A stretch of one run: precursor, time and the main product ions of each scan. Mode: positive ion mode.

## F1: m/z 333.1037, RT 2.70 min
333.104 <1000>; 307.212 <455>; 309.205 <174>; 153.008 <161>; 230.043 <151>
156.138 <147>; 315.105 <130>; 203.038 <124>; 125.066 <117>; 215.048 <114>
134.982 <110>; 95.010 <104>; 263.170 <104>; 197.976 <100>; 308.209 <100>
316.099 <100>; 247.084 <97>; 169.079 <87>; 179.056 <87>; 211.038 <87>
278.128 <87>; 293.085 <87>

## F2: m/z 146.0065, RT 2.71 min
146.007 <1000>; 116.005 <381>; 125.010 <196>; 93.037 <122>; 127.094 <79>
111.123 <61>; 95.017 <58>; 89.043 <56>; 123.992 <56>; 79.019 <54>
128.100 <52>; 124.990 <51>; 119.051 <47>; 99.063 <45>; 75.025 <37>
107.001 <37>; 127.019 <37>; 137.024 <37>; 126.056 <31>

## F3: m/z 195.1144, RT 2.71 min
195.116 <1000>; 135.044 <137>; 134.061 <129>; 164.101 <96>; 137.048 <85>
137.101 <74>; 177.131 <74>; 184.069 <71>; 139.050 <69>; 150.978 <69>
193.113 <69>; 79.024 <66>; 156.976 <66>; 135.116 <63>; 150.950 <63>
162.031 <60>; 99.988 <58>; 125.011 <58>; 153.049 <58>; 126.995 <52>
125.033 <44>; 178.125 <44>

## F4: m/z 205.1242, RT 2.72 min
163.116 <1000>; 205.123 <521>; 181.126 <461>; 127.090 <165>; 180.983 <160>
161.092 <134>; 116.012 <124>; 182.129 <119>; 144.071 <95>; 79.013 <90>
95.016 <80>; 155.056 <77>; 108.054 <75>; 120.069 <75>; 121.032 <75>
125.068 <75>; 188.029 <72>; 203.100 <72>; 147.071 <70>; 145.097 <67>
187.113 <67>; 103.040 <64>

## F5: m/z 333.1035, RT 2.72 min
333.105 <1000>; 230.046 <597>; 171.018 <308>; 223.122 <162>; 192.051 <151>
137.011 <141>; 172.014 <119>; 231.046 <111>; 308.211 <103>; 145.099 <101>
221.898 <98>; 273.014 <98>; 149.059 <96>; 292.997 <93>; 307.204 <90>
160.041 <88>; 233.071 <88>; 239.083 <88>; 124.117 <85>; 152.996 <85>
257.965 <85>; 135.056 <80>

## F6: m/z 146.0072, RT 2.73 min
146.008 <1000>; 116.005 <464>; 123.990 <248>; 125.004 <227>; 118.084 <198>
107.053 <176>; 109.105 <162>; 127.091 <155>; 79.022 <151>; 103.051 <115>
124.046 <104>; 130.085 <94>; 85.050 <90>; 93.032 <79>; 112.029 <68>
104.044 <65>; 128.096 <58>

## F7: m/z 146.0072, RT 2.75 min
116.005 <1000>; 146.006 <881>; 125.007 <437>; 75.027 <432>; 123.993 <352>
127.100 <309>; 93.036 <267>; 79.023 <195>; 103.050 <191>; 126.015 <144>
85.012 <131>; 115.972 <106>; 87.027 <102>; 139.080 <89>; 85.048 <85>
86.052 <85>; 89.040 <76>; 117.074 <68>; 134.922 <68>

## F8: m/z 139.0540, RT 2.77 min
116.007 <1000>; 79.021 <824>; 125.011 <748>; 116.999 <146>; 107.000 <139>
116.107 <121>; 126.005 <67>; 134.020 <67>; 126.998 <57>; 95.008 <35>
126.963 <35>; 125.097 <32>

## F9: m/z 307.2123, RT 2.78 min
307.212 <1000>; 171.014 <373>; 223.117 <188>; 248.968 <188>; 155.018 <185>
121.013 <126>; 188.968 <125>; 153.005 <107>; 137.005 <94>; 305.305 <79>
266.979 <69>; 239.119 <67>; 154.969 <60>; 224.119 <57>; 232.998 <57>
173.007 <53>; 240.113 <51>; 189.030 <49>; 80.055 <48>; 207.070 <47>
180.077 <45>; 208.260 <44>

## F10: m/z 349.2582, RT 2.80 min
349.260 <1000>; 307.211 <769>; 171.012 <676>; 153.004 <342>; 223.119 <315>
121.014 <271>; 155.019 <238>; 137.009 <210>; 308.207 <188>; 239.110 <183>
309.214 <154>; 224.124 <151>; 331.214 <147>; 172.014 <124>; 185.093 <88>
221.104 <82>; 149.027 <81>; 136.974 <77>; 288.960 <75>; 241.110 <72>
330.097 <63>; 307.009 <61>

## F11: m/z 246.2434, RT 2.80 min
181.126 <1000>; 163.116 <956>; 83.088 <634>; 172.091 <411>; 143.888 <389>
187.004 <378>; 206.101 <367>; 209.048 <367>; 184.978 <345>; 171.901 <333>
167.107 <311>; 182.129 <300>; 244.214 <300>; 124.089 <278>; 231.061 <278>
162.973 <256>; 185.001 <256>; 203.220 <256>; 125.000 <245>; 211.169 <245>
228.234 <245>; 216.995 <233>

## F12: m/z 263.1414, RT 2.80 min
200.098 <1000>; 263.144 <401>; 101.002 <309>; 158.051 <191>; 167.057 <157>
181.126 <135>; 95.016 <112>; 106.986 <94>; 255.098 <92>; 163.114 <87>
131.036 <83>; 246.998 <78>; 202.098 <74>; 201.089 <72>; 84.960 <67>
212.109 <67>; 213.094 <67>; 133.011 <65>; 194.970 <65>; 133.087 <63>
219.068 <63>; 180.986 <58>

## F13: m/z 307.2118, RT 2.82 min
307.213 <1000>; 171.015 <698>; 155.020 <306>; 239.114 <239>; 153.001 <212>
223.120 <162>; 230.960 <134>; 248.970 <121>; 293.705 <69>; 188.964 <65>
137.009 <63>; 121.068 <56>; 123.080 <56>; 206.978 <56>; 152.950 <55>
172.008 <54>; 224.122 <54>; 285.071 <54>; 240.111 <50>; 278.121 <50>
289.197 <50>; 221.112 <49>

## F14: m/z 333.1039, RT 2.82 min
333.103 <1000>; 230.047 <567>; 307.211 <104>; 308.213 <88>; 231.047 <77>
309.206 <74>; 253.190 <63>; 314.078 <62>; 223.115 <51>; 272.999 <51>
155.026 <47>; 240.272 <41>; 259.090 <41>; 175.029 <40>; 183.030 <40>
153.000 <39>; 233.070 <37>; 149.057 <36>; 186.106 <36>; 98.058 <35>
156.996 <35>; 226.070 <34>

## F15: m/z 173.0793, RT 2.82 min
173.077 <1000>; 153.994 <180>; 159.985 <153>; 155.061 <144>; 162.083 <135>
145.099 <99>; 154.089 <99>; 155.143 <99>; 146.095 <86>

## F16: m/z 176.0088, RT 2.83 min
146.007 <1000>; 116.006 <205>; 125.012 <178>; 137.004 <117>; 147.006 <92>
155.011 <84>; 157.122 <76>; 154.996 <37>; 159.991 <36>; 145.975 <32>
152.996 <32>; 138.001 <31>; 166.948 <27>; 106.986 <24>; 113.055 <24>
126.007 <24>; 167.023 <23>; 117.007 <22>; 156.010 <22>; 107.998 <21>
135.079 <21>

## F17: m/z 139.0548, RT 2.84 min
116.006 <1000>; 125.011 <980>; 79.021 <958>; 126.006 <258>; 107.061 <150>
95.087 <138>; 117.001 <98>; 135.013 <85>; 137.017 <80>; 87.002 <78>
127.000 <75>; 124.986 <70>; 137.056 <68>; 139.053 <68>; 129.007 <63>
80.024 <60>; 115.005 <60>; 128.011 <60>; 107.972 <48>

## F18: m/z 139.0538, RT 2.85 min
116.006 <1000>; 125.011 <748>; 79.021 <704>; 126.011 <156>; 117.007 <99>
116.142 <96>; 128.006 <84>; 85.066 <74>; 118.027 <74>; 125.053 <74>
111.093 <59>; 127.002 <54>; 120.001 <52>

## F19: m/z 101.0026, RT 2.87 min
101.002 <1000>; 95.010 <411>; 97.028 <297>; 84.079 <266>; 79.017 <187>
88.031 <182>; 88.001 <135>; 86.003 <120>; 96.009 <115>; 89.998 <104>

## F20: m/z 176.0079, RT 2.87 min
146.006 <1000>; 125.011 <185>; 116.005 <160>; 145.984 <147>; 137.001 <100>
107.003 <36>; 155.010 <35>; 136.079 <34>; 120.880 <33>; 137.147 <33>
118.000 <29>; 159.120 <29>; 81.067 <28>; 100.040 <27>

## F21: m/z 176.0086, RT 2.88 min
146.007 <1000>; 116.005 <234>; 125.010 <154>; 147.000 <95>; 117.003 <46>
145.973 <36>; 107.001 <32>; 158.133 <32>; 137.167 <28>; 136.997 <23>
98.060 <22>; 153.089 <21>; 139.005 <20>

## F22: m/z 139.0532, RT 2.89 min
79.021 <1000>; 125.009 <462>; 116.006 <367>; 126.008 <118>; 107.002 <66>
91.056 <56>; 117.006 <53>; 121.913 <53>; 108.019 <36>; 118.001 <33>

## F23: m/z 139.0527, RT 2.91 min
116.006 <1000>; 79.022 <901>; 125.010 <487>; 117.004 <133>; 126.008 <120>
134.011 <120>; 127.005 <102>; 107.000 <94>; 116.096 <91>; 121.068 <78>
81.071 <62>; 95.009 <55>; 136.053 <55>

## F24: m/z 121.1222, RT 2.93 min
118.024 <1000>; 121.122 <956>; 95.008 <630>; 79.074 <298>; 103.113 <258>
104.015 <220>; 79.024 <183>; 107.023 <125>; 109.128 <122>; 78.010 <108>
119.014 <108>; 84.078 <102>; 109.021 <102>; 105.069 <98>; 90.000 <95>
103.078 <78>; 92.945 <71>; 84.961 <47>

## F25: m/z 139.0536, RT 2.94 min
79.022 <1000>; 125.011 <715>; 116.005 <481>; 117.004 <156>; 108.016 <81>
97.992 <77>; 108.000 <74>; 79.056 <72>; 95.007 <72>; 78.993 <65>
126.007 <62>; 81.017 <41>

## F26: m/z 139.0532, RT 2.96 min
125.011 <1000>; 79.022 <866>; 116.006 <382>; 116.978 <203>; 117.004 <163>
126.010 <163>; 128.013 <120>; 81.018 <115>; 90.948 <86>; 95.008 <86>
134.017 <86>; 111.078 <75>; 105.034 <70>; 107.018 <70>; 130.010 <64>
80.024 <29>; 126.154 <29>

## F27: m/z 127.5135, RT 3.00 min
125.010 <1000>; 116.005 <886>; 117.007 <682>; 126.007 <301>; 107.001 <250>
123.988 <191>; 78.993 <127>; 117.881 <106>; 108.001 <102>; 116.973 <97>
112.956 <68>; 117.904 <51>

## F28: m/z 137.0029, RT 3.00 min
125.011 <1000>; 116.007 <601>; 79.021 <430>; 134.003 <109>; 134.019 <104>
106.999 <84>; 97.993 <81>; 108.997 <81>; 127.004 <71>; 104.014 <69>
117.002 <69>; 108.087 <64>; 116.039 <64>; 118.063 <53>; 87.901 <46>
116.957 <43>; 114.840 <38>; 117.997 <38>; 115.920 <31>

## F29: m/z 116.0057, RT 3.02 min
116.006 <1000>; 107.003 <129>; 81.034 <115>; 98.053 <66>

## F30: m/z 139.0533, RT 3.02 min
79.023 <1000>; 125.010 <934>; 116.005 <448>; 126.009 <176>; 117.004 <139>
125.117 <29>

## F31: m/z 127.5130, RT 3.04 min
116.006 <1000>; 125.012 <544>; 117.007 <533>; 106.022 <153>; 108.067 <153>
115.977 <126>; 116.109 <115>; 116.078 <111>; 126.008 <100>; 108.001 <92>

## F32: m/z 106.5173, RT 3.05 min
86.004 <1000>; 89.060 <882>; 77.000 <765>

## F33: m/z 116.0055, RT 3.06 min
116.006 <1000>; 108.001 <182>; 86.004 <149>; 98.063 <149>

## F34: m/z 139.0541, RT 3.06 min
79.022 <1000>; 116.007 <750>; 125.012 <583>; 126.008 <176>; 115.030 <107>
123.013 <73>; 117.010 <71>; 116.148 <67>; 108.995 <61>; 107.001 <59>
81.003 <52>; 119.956 <42>

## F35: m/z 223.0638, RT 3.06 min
223.066 <1000>; 180.982 <655>; 162.972 <504>; 198.991 <504>; 202.086 <319>
145.964 <301>; 206.126 <292>; 207.031 <283>; 190.938 <265>; 149.024 <257>
219.125 <257>; 170.996 <248>; 198.963 <239>; 205.082 <221>; 182.024 <212>
180.954 <203>; 190.994 <203>; 181.013 <195>; 205.106 <195>; 79.023 <177>
195.117 <168>; 151.959 <124>

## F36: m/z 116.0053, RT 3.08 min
116.006 <1000>; 110.997 <101>

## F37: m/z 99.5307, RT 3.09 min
95.009 <1000>; 76.999 <375>; 79.019 <375>

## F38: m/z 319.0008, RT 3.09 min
240.984 <1000>; 180.984 <675>; 258.996 <541>; 84.959 <285>; 162.979 <272>
198.994 <240>; 277.137 <211>; 242.980 <199>; 169.985 <183>; 199.996 <183>
191.112 <118>; 98.061 <110>; 169.154 <110>; 215.020 <102>; 296.888 <98>
237.218 <94>; 301.157 <94>; 181.984 <89>; 188.964 <89>; 308.930 <89>
113.063 <85>; 125.070 <85>

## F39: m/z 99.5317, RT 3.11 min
95.009 <1000>; 96.013 <971>; 76.999 <882>; 96.051 <735>; 90.945 <412>

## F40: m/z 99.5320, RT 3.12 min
95.009 <1000>; 76.998 <681>; 82.064 <681>; 87.005 <596>

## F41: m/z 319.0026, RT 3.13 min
240.987 <1000>; 180.984 <692>; 162.972 <294>; 198.993 <246>; 84.959 <168>
277.144 <144>; 247.082 <110>; 257.246 <104>; 149.127 <91>; 219.140 <80>
259.005 <80>; 312.127 <80>; 258.222 <78>; 198.955 <75>; 242.967 <75>
219.049 <72>; 269.111 <70>; 275.032 <70>; 204.863 <64>; 181.974 <61>
199.148 <61>; 200.041 <61>

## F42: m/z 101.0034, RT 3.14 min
101.003 <1000>; 97.028 <878>; 88.023 <561>; 79.019 <284>; 84.084 <255>
92.029 <222>; 97.009 <146>; 96.005 <138>; 84.961 <113>; 79.076 <100>

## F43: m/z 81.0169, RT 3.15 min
81.017 <1000>; 79.018 <253>; 76.516 <114>

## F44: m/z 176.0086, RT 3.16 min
146.006 <1000>; 116.005 <375>; 125.011 <266>; 147.005 <124>; 97.065 <45>
113.917 <36>; 118.997 <35>; 139.113 <35>; 154.993 <35>; 149.079 <33>
146.141 <30>; 166.045 <30>; 137.003 <28>; 156.958 <26>; 117.004 <25>
119.043 <24>; 107.004 <23>; 134.994 <23>; 98.995 <22>; 117.089 <21>
148.001 <21>

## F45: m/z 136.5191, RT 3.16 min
116.006 <1000>; 125.012 <627>; 134.019 <103>; 107.005 <96>; 97.997 <82>
116.999 <77>; 124.989 <77>; 91.053 <65>; 126.011 <62>; 79.021 <58>
108.090 <55>

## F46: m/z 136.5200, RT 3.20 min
125.011 <1000>; 116.005 <896>; 134.012 <124>; 117.003 <114>; 134.896 <55>

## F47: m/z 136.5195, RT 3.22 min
125.010 <1000>; 116.005 <689>; 79.021 <164>; 106.999 <111>; 117.003 <88>
134.022 <88>; 108.089 <65>; 106.070 <48>; 81.069 <44>; 125.078 <44>
116.110 <32>; 117.152 <28>

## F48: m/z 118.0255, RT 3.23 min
116.005 <1000>; 105.998 <257>; 79.024 <250>; 96.013 <222>; 115.026 <222>
118.028 <222>; 109.019 <139>; 98.978 <118>

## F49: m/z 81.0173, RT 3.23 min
81.017 <1000>; 79.016 <116>

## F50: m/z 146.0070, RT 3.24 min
146.007 <1000>; 125.009 <267>; 116.004 <233>; 137.003 <99>; 121.963 <93>
123.991 <73>; 122.019 <71>; 137.989 <70>; 117.005 <45>; 125.988 <42>
104.047 <39>; 134.926 <39>; 116.145 <38>; 126.877 <28>; 138.974 <17>

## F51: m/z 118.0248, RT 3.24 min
116.007 <1000>; 105.986 <222>; 99.044 <175>; 107.017 <175>; 100.073 <152>
97.992 <117>

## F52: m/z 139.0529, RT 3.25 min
125.009 <1000>; 79.021 <833>; 116.005 <704>; 127.010 <114>; 96.089 <94>
107.991 <86>; 104.012 <68>; 97.994 <66>; 80.023 <63>; 106.999 <61>
117.008 <61>; 125.090 <30>

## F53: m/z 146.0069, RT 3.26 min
146.007 <1000>; 107.004 <111>; 116.007 <94>; 125.010 <85>; 136.994 <84>
123.998 <52>; 133.980 <50>; 86.004 <49>; 114.947 <47>; 86.059 <44>
127.026 <43>; 116.999 <41>; 126.012 <40>; 115.959 <35>; 118.974 <35>
135.031 <32>

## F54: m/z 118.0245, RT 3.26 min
116.006 <1000>; 99.012 <256>; 101.061 <151>; 110.021 <151>; 116.064 <141>
79.020 <111>

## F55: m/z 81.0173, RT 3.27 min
81.016 <1000>; 79.021 <207>; 76.517 <76>

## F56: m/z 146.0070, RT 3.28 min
146.006 <1000>; 116.005 <410>; 125.010 <341>; 123.992 <115>; 116.116 <80>
84.963 <64>; 137.008 <64>; 107.005 <50>; 127.959 <47>; 137.998 <47>
114.985 <46>; 123.972 <36>; 127.098 <25>; 142.054 <24>; 134.979 <20>
135.157 <19>

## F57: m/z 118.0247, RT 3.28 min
116.004 <1000>; 95.009 <984>; 107.001 <825>; 95.027 <460>

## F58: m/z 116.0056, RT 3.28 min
116.005 <1000>; 107.000 <71>

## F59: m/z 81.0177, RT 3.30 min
81.018 <1000>; 76.515 <127>; 79.018 <105>

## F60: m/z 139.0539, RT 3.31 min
125.011 <1000>; 79.022 <947>; 116.004 <715>; 115.024 <91>; 136.007 <82>
139.052 <79>; 126.008 <62>; 132.021 <58>; 97.992 <53>; 76.997 <26>

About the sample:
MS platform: maXis
Run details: run type: blank
Dataset: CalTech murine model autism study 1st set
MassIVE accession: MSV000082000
